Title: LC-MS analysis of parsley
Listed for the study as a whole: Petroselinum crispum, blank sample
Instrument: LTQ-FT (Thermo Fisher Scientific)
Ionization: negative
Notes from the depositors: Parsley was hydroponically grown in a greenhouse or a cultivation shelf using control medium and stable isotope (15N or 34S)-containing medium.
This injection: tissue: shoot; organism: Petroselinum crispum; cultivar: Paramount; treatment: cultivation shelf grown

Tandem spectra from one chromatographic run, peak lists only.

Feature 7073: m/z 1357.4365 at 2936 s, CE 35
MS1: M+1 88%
m/z | 相対強度
1060.105 | 0.22
1132.599 | 1.00

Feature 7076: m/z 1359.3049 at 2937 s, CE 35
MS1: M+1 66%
m/z | 相対強度
635.459 | 0.91
679.130 | 1.00
1340.098 | 0.34

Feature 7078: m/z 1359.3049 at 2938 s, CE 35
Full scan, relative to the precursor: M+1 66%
m/z | 相対強度
575.130 | 0.21
593.279 | 0.09
635.386 | 1.00
636.328 | 0.65
679.081 | 0.40
680.176 | 0.21
682.242 | 0.07
1316.002 | 0.08

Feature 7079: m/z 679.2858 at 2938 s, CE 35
m/z | 相対強度
521.383 | 0.01
586.222 | 0.02
618.322 | 0.11
619.381 | 0.03
628.347 | 0.02
635.244 | 1.00
646.323 | 0.16
647.441 | 0.04
660.320 | 0.05

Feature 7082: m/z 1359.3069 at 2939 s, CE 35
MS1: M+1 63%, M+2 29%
m/z | 相対強度
575.898 | 0.12
593.103 | 0.06
594.323 | 0.06
635.190 | 1.00
636.171 | 0.93
678.984 | 0.44
680.009 | 0.51
1271.688 | 0.04
1315.083 | 0.03
1315.746 | 0.04

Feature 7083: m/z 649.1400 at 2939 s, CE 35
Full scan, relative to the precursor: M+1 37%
m/z | 相対強度
463.874 | 0.27
489.451 | 0.33
491.377 | 0.35
492.396 | 0.82
511.146 | 0.23
587.333 | 0.32
604.326 | 0.30
620.531 | 0.44
621.481 | 0.27
630.387 | 1.00

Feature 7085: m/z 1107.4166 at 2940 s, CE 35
m/z | 相対強度
415.250 | 0.11
563.411 | 0.15
820.673 | 0.20
895.184 | 0.14
914.025 | 0.37
1044.173 | 0.10
1062.597 | 0.13
1076.477 | 0.13
1086.916 | 1.00
1088.091 | 0.20

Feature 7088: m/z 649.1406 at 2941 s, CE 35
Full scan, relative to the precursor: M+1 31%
m/z | 相対強度
299.091 | 0.26
490.432 | 0.37
491.459 | 0.47
492.361 | 1.00
511.314 | 0.31
587.670 | 0.45
588.516 | 0.33
620.356 | 0.26
630.265 | 0.79
631.409 | 0.17

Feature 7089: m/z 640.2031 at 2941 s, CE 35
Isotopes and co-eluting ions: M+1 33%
m/z | 相対強度
300.221 | 0.15
300.995 | 0.17
302.317 | 0.27
462.161 | 0.18
463.415 | 1.00
579.602 | 0.15
580.455 | 0.32
596.404 | 0.12
621.836 | 0.20
622.968 | 0.17

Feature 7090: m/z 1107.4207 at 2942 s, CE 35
m/z | 相対強度
875.213 | 0.32
909.506 | 0.37
945.649 | 0.49
980.277 | 0.34
1082.833 | 1.00
1085.147 | 0.52
1086.749 | 0.60
1087.352 | 0.46
1088.500 | 0.30
1089.640 | 0.46

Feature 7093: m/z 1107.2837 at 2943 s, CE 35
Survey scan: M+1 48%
m/z | 相対強度
457.180 | 0.49
489.390 | 0.69
657.495 | 0.99
677.574 | 0.72
745.160 | 0.25
931.869 | 1.00
1087.209 | 0.47
1088.539 | 0.50
1089.141 | 0.39
1089.783 | 0.44

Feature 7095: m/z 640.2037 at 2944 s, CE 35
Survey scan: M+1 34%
m/z | 相対強度
301.208 | 0.19
462.351 | 0.19
463.365 | 1.00
464.461 | 0.21
550.339 | 0.15
579.569 | 0.20
580.406 | 0.24
598.303 | 0.31
608.307 | 0.16
618.305 | 0.79

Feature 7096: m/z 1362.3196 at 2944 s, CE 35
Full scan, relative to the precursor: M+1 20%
m/z | 相対強度
681.335 | 1.00

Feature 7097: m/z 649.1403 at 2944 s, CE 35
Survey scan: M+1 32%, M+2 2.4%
m/z | 相対強度
473.438 | 0.12
500.285 | 0.15
507.857 | 0.10
589.457 | 0.27
590.477 | 0.13
605.317 | 0.13
613.566 | 0.23
617.287 | 0.10
631.341 | 1.00
632.408 | 0.20

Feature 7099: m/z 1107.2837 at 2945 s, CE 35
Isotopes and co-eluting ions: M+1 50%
m/z | 相対強度
658.358 | 0.40
739.065 | 0.23
930.479 | 0.19
931.702 | 0.70
951.320 | 0.20
1054.358 | 0.21
1063.385 | 0.40
1075.333 | 0.27
1085.719 | 0.76
1086.938 | 1.00

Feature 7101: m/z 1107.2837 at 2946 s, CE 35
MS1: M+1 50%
m/z | 相対強度
619.532 | 0.12
693.662 | 0.12
813.379 | 0.21
931.350 | 0.50
932.001 | 0.48
965.240 | 0.47
1019.640 | 0.20
1071.354 | 0.27
1076.902 | 0.11
1086.104 | 1.00

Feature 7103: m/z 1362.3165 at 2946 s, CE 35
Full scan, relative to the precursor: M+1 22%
m/z | 相対強度
453.368 | 1.00

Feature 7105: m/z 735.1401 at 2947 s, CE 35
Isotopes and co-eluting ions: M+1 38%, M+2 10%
m/z | 相対強度
587.260 | 0.01
591.433 | 0.02
633.452 | 0.01
647.198 | 1.00
649.016 | 0.02
690.289 | 0.01
691.114 | 0.04

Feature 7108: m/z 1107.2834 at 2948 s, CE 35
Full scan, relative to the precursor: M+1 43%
m/z | 相対強度
631.494 | 0.16
699.296 | 0.36
755.238 | 0.19
868.636 | 0.61
931.449 | 1.00
932.052 | 0.34
932.766 | 0.14
1057.650 | 0.22
1064.249 | 0.32
1078.165 | 0.13

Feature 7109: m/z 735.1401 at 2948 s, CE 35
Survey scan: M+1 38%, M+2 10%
m/z | 相対強度
560.376 | 0.13
591.434 | 0.09
592.325 | 0.06
634.530 | 0.06
647.285 | 0.12
648.330 | 1.00
649.109 | 0.05
650.215 | 0.06
692.231 | 0.06
718.017 | 0.08

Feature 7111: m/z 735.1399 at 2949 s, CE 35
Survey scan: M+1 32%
m/z | 相対強度
647.216 | 1.00
691.128 | 0.02

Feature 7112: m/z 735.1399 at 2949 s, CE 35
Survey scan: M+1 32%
m/z | 相対強度
559.311 | 0.03
560.408 | 0.04
591.558 | 0.03
592.358 | 0.03
634.357 | 0.02
647.691 | 0.52
648.366 | 1.00
650.081 | 0.02
691.497 | 0.03
692.161 | 0.02

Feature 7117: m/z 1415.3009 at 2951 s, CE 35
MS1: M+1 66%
m/z | 相対強度
709.727 | 0.24
1392.858 | 1.00

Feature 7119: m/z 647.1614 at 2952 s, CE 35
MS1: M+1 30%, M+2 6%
m/z | 相対強度
587.261 | 1.00
605.210 | 0.34
629.324 | 0.01

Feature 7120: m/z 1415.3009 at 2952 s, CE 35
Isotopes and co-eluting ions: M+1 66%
m/z | 相対強度
1379.839 | 0.41
1388.661 | 1.00

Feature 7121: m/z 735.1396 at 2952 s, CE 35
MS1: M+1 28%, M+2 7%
m/z | 相対強度
561.241 | 0.11
574.938 | 0.05
581.301 | 0.04
593.418 | 0.10
647.715 | 0.07
648.347 | 0.23
649.316 | 1.00
670.354 | 0.05
707.482 | 0.04
719.244 | 0.23

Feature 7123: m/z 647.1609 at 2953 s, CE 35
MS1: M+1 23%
m/z | 相対強度
587.267 | 1.00
605.325 | 0.33
629.349 | 0.02

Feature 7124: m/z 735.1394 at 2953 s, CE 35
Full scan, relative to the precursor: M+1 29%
m/z | 相対強度
560.556 | 0.02
561.371 | 0.08
593.430 | 0.06
647.314 | 0.15
648.692 | 0.44
649.361 | 1.00
675.636 | 0.03
689.311 | 0.03
705.226 | 0.03
719.469 | 0.03

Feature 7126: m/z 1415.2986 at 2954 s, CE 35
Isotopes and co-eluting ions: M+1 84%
m/z | 相対強度
525.302 | 0.70
915.490 | 1.00
1367.751 | 0.23

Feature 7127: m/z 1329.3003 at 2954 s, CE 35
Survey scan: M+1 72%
m/z | 相対強度
608.127 | 1.00
